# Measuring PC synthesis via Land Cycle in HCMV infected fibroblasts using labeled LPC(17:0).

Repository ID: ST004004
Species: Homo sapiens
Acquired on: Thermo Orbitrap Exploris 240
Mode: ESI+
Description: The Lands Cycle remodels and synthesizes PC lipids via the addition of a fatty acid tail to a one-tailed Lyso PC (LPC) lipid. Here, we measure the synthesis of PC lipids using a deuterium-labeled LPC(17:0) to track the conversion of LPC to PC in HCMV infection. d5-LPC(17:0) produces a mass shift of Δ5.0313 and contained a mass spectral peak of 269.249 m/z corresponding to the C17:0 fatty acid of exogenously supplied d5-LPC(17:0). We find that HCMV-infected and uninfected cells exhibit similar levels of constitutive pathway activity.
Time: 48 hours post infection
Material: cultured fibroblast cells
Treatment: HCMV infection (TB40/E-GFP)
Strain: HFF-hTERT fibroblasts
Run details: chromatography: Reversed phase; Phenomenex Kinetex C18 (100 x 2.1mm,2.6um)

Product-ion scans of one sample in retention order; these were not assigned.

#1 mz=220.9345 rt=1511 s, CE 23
[90.9767, 1000],[202.0893, 334],[137.9337, 212],[142.1345, 207],[209.0563, 195]

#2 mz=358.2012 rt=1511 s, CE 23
[228.9633, 1000],[358.1968, 843],[311.1878, 638],[338.0318, 613]

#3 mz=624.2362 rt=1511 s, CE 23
[174.0502, 1000],[78.0585, 993],[164.9930, 958],[220.7731, 892]

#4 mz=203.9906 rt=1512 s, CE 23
[203.9908, 1000],[50.9831, 164],[118.0905, 149]

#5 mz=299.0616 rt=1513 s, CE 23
[228.9680, 1000],[225.1278, 365],[299.0609, 298],[90.0342, 235],[192.1383, 225],[69.0801, 213],
[166.0170, 210]

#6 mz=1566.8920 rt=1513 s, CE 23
[202.0893, 1000],[330.1332, 603],[770.0436, 501],[159.4469, 479]

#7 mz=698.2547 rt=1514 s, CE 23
[228.9635, 1000],[148.8662, 865],[686.4773, 852],[172.8624, 813],[181.8837, 803],[221.7945, 799]

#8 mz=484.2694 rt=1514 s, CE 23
[484.2760, 1000],[231.7433, 346],[222.1264, 345],[428.4327, 338],[284.1864, 310]

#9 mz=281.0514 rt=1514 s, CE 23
[281.0515, 1000],[202.0659, 710],[162.1771, 316],[97.9444, 306]

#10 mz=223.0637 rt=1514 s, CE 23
[223.0630, 1000],[167.9474, 217]

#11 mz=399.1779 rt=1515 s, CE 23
[399.1776, 1000],[202.0779, 151],[298.9318, 28],[364.8291, 27],[374.7114, 23],[148.0661, 22],
[360.2383, 20]

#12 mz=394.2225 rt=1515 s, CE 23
[202.0778, 1000],[85.8975, 195],[354.1631, 182],[204.0033, 181],[52.0755, 157]

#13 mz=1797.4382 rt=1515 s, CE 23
[202.0778, 1000],[222.8593, 160],[210.4202, 157],[216.0258, 153],[920.1547, 149],[328.9137, 146],
[236.0162, 142]

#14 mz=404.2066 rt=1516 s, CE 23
[202.0777, 1000],[88.9783, 183],[288.7071, 171],[389.8322, 168],[228.9601, 136]

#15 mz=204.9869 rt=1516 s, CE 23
[204.9870, 1000],[202.0779, 635],[88.9781, 178],[203.0828, 151],[132.0343, 133],[166.1696, 122],
[110.8695, 117],[74.9287, 116],[46.0347, 106]

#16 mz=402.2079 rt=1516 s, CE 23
[202.0782, 1000],[173.1344, 172],[114.9932, 167],[379.2907, 160],[56.8944, 143],[71.9891, 142]

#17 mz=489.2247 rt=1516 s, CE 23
[489.2252, 1000],[202.0775, 344],[379.0958, 65],[228.9626, 61],[381.6658, 60],[149.0766, 57],
[176.9013, 56],[156.1476, 54]

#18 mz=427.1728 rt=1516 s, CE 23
[427.1737, 1000],[202.0780, 822],[351.7975, 210],[93.9174, 177],[168.1409, 174]

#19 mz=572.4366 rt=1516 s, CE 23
[202.0779, 1000],[228.9600, 388],[228.9748, 368],[254.0757, 177],[512.2197, 169],[323.1202, 169],
[203.0816, 165]

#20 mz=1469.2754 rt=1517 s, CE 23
[202.0775, 1000],[228.9709, 804],[228.9557, 347],[942.9872, 193],[321.1340, 192],[1431.5210, 182],
[981.8232, 181],[333.1755, 181],[400.2694, 173],[413.1731, 172],[227.8683, 166],[985.6960, 165],
[234.0496, 155]

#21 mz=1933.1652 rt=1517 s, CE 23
[202.0779, 1000],[657.7057, 226],[1777.8910, 223],[435.9835, 214],[540.1326, 214],[382.0095, 196]

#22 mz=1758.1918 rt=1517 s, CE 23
[380.0374, 1000],[1588.5529, 979],[1497.1421, 962],[1547.3174, 940],[1271.5718, 876],[1396.4062, 854],
[681.8406, 791],[1334.0739, 789],[476.0132, 770]

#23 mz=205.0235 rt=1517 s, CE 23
[205.0230, 1000],[88.9781, 164],[76.0312, 90]

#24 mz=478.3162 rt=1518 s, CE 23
[363.8442, 1000],[315.9832, 990],[73.9115, 928],[60.9337, 907],[355.9617, 838]

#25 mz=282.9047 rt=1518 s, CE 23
[202.0895, 1000],[96.1175, 497],[183.9258, 493],[159.1656, 452],[218.0572, 410],[169.0632, 407]

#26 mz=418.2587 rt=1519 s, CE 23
[88.9781, 1000],[81.0577, 964],[308.8091, 913],[266.1585, 903]

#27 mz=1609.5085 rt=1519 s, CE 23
[228.9705, 1000],[202.0893, 479],[607.2136, 304],[1306.3497, 286],[1478.9268, 277],[1042.6196, 268],
[185.2806, 265],[217.8999, 244],[274.7067, 243],[509.9558, 242]

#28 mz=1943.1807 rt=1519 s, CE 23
[202.0892, 1000],[1390.0167, 606],[1280.5912, 562],[239.7805, 528],[1037.7020, 526],[1049.5367, 518],
[1271.7280, 498],[467.2480, 491],[162.7126, 480],[289.1463, 480],[172.1914, 477],[514.2158, 470],
[388.3950, 464]

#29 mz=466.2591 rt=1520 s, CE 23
[202.0893, 1000],[376.1296, 704],[173.0072, 656],[192.1732, 654],[120.8547, 637],[174.1866, 594],
[201.9496, 577],[266.7085, 556],[286.3498, 545],[421.0330, 543],[230.7595, 539],[274.7424, 535],
[140.0069, 512],[199.8285, 509],[110.0407, 505],[128.9996, 494]

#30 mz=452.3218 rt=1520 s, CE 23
[228.9630, 1000],[359.4185, 202],[330.8204, 202],[285.0222, 196]

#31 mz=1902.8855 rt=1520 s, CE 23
[228.9615, 1000],[248.8398, 284],[252.7989, 262],[428.5998, 249],[251.3967, 248],[1868.7603, 238],
[922.5991, 233],[328.1914, 230],[618.2723, 214],[506.8400, 212]

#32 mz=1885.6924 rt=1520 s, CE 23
[1187.8417, 1000],[716.3356, 999],[192.4196, 980],[1203.4835, 954],[428.3675, 944],[1839.1980, 938],
[244.6140, 927],[159.1657, 923],[747.3037, 910],[348.1037, 906],[1117.1211, 894],[198.6183, 848]

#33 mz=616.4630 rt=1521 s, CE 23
[226.0231, 1000],[413.6967, 973],[256.1720, 939],[537.1365, 918],[494.0953, 879],[248.3066, 812],
[524.8782, 808],[151.1102, 798]

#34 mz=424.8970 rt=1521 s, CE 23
[133.9719, 1000],[112.0190, 967],[263.8090, 903],[61.0209, 881],[50.8982, 802]

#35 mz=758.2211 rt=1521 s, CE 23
[299.0617, 1000],[429.0886, 633],[415.0362, 484],[503.1081, 482],[355.0692, 374],[281.0507, 323],
[359.0280, 254],[221.0849, 185],[239.0954, 184],[167.0559, 94],[202.0893, 94],[295.1025, 91],
[149.0451, 84],[341.0194, 63],[497.5693, 62],[758.2257, 60],[490.6940, 55],[445.1199, 51],
[702.6751, 50],[201.8398, 46]

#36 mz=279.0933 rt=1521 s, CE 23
[279.0932, 1000],[202.0894, 108],[192.1521, 69],[69.0663, 57],[62.9436, 53]

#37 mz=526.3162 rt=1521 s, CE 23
[228.9625, 1000],[202.0894, 450],[114.9996, 285],[99.9688, 263],[79.0869, 253],[133.8578, 248],
[347.3914, 238]

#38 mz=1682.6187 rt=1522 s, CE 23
[202.0895, 1000],[1175.1453, 774],[1214.8057, 656],[1324.7617, 647],[801.9009, 619],[365.8300, 604],
[404.0638, 566],[257.4247, 539],[156.5311, 531],[164.3641, 526]

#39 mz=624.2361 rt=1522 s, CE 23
[202.0896, 1000],[228.9651, 780],[524.7770, 575],[238.1921, 564],[104.0583, 550],[134.8888, 549],
[68.9293, 542],[242.7233, 473]

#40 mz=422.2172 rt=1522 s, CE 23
[228.9580, 1000],[228.9740, 615],[202.0894, 555],[106.1431, 303],[102.1290, 298],[311.7680, 295],
[145.0916, 287],[133.9193, 271],[225.8551, 270],[254.2337, 266],[133.9491, 265],[216.1116, 261],
[169.8526, 260]

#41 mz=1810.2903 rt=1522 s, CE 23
[1540.4949, 1000],[1049.9252, 815],[917.3742, 795],[918.0054, 789],[901.6367, 776],[949.2607, 773],
[391.5826, 764],[189.1971, 741],[168.5943, 715],[222.4940, 709],[783.1384, 707],[216.5949, 692],
[264.2265, 684]

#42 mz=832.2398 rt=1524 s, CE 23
[355.0696, 1000],[299.0620, 248],[429.0896, 214],[415.0363, 190],[281.0517, 128],[221.0851, 114],
[239.0952, 107],[436.4449, 92],[455.9264, 89],[271.9064, 87],[391.3215, 81],[128.0923, 77]

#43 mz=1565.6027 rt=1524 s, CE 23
[202.0892, 1000],[1218.8341, 873],[629.5269, 833],[152.0762, 708],[940.5284, 666],[243.7320, 662],
[404.9487, 637],[152.3035, 628]

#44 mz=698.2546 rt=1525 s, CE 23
[88.9784, 1000],[228.9654, 905],[295.1038, 833],[170.9921, 729],[321.7498, 712],[584.8913, 671],
[161.8858, 659],[89.1099, 644],[441.9409, 623],[201.8868, 588],[107.0764, 583]

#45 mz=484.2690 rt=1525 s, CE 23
[484.2757, 1000],[202.0895, 667],[184.0285, 406],[218.7460, 405],[171.0480, 383],[72.1002, 371],
[81.9428, 333]

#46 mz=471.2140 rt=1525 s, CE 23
[471.2142, 1000],[395.4288, 141],[244.7909, 140],[143.9864, 136],[178.1716, 133]

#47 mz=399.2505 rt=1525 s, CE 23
[54.0125, 1000],[66.9706, 774],[54.0146, 736],[182.8300, 687]

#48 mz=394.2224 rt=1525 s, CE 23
[263.1672, 1000],[208.8623, 881],[151.0899, 836],[345.9378, 832]

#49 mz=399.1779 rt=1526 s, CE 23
[399.1776, 1000],[202.0659, 37],[228.8887, 29],[115.0268, 25],[251.7937, 23],[64.9030, 21],
[196.0965, 21],[375.4123, 21],[299.8916, 20],[55.9504, 20],[391.3106, 19]

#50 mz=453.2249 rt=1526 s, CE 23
[453.2256, 1000],[228.9643, 428],[107.0141, 322],[136.8743, 314],[185.7863, 306],[128.1443, 282],
[294.3054, 281],[78.8790, 280],[176.1149, 279],[70.0639, 279],[116.8734, 267]

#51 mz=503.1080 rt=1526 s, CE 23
[299.0619, 1000],[415.0386, 534],[202.0895, 411],[149.0449, 280],[122.1341, 264],[281.0521, 257],
[359.0294, 255],[282.3456, 242],[366.7152, 230],[213.2475, 219]

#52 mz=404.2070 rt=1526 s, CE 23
[202.0894, 1000],[271.7917, 734],[138.1021, 641],[189.1194, 584],[173.9369, 539],[295.0495, 512]

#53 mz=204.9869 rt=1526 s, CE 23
[204.9872, 1000],[88.9781, 211],[124.0202, 141],[98.1308, 138],[160.8312, 136],[135.1411, 127],
[149.0300, 125]

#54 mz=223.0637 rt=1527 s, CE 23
[223.0631, 1000],[67.0029, 166],[90.9363, 150],[78.9106, 144],[147.9803, 138],[168.0871, 132]

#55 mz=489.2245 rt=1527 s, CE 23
[489.2244, 1000],[202.0894, 84],[418.9932, 57],[172.0355, 54],[388.0775, 48]

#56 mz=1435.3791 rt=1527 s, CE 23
[202.0893, 1000],[355.3163, 587],[228.9677, 542],[961.9928, 539],[711.8668, 517]

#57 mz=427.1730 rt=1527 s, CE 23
[427.1733, 1000],[254.8033, 276],[295.7341, 265],[50.0507, 238],[138.0187, 225],[119.9250, 224],
[106.1282, 214],[108.9476, 200],[62.0100, 197]

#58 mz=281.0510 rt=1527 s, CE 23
[281.0517, 1000],[74.0388, 472],[272.2635, 456],[260.1770, 441],[161.9185, 423],[55.9484, 372]

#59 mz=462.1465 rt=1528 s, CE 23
[228.9664, 1000],[358.8075, 249],[351.3776, 245],[372.8279, 230],[131.9106, 223],[247.9618, 221],
[382.4484, 220],[105.0546, 217]

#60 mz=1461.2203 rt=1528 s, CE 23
[202.0893, 1000],[228.9673, 853],[475.1883, 737],[744.1255, 662],[777.7470, 597],[424.5206, 560]

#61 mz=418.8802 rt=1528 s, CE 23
[221.8604, 1000],[287.1884, 927],[70.0927, 798],[129.0315, 796],[68.9272, 761],[107.9229, 758]

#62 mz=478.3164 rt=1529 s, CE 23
[228.9712, 1000],[103.9262, 917],[95.0750, 867],[58.9710, 745]

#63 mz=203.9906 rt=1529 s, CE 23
[203.9909, 1000],[54.9592, 165],[130.0724, 159]
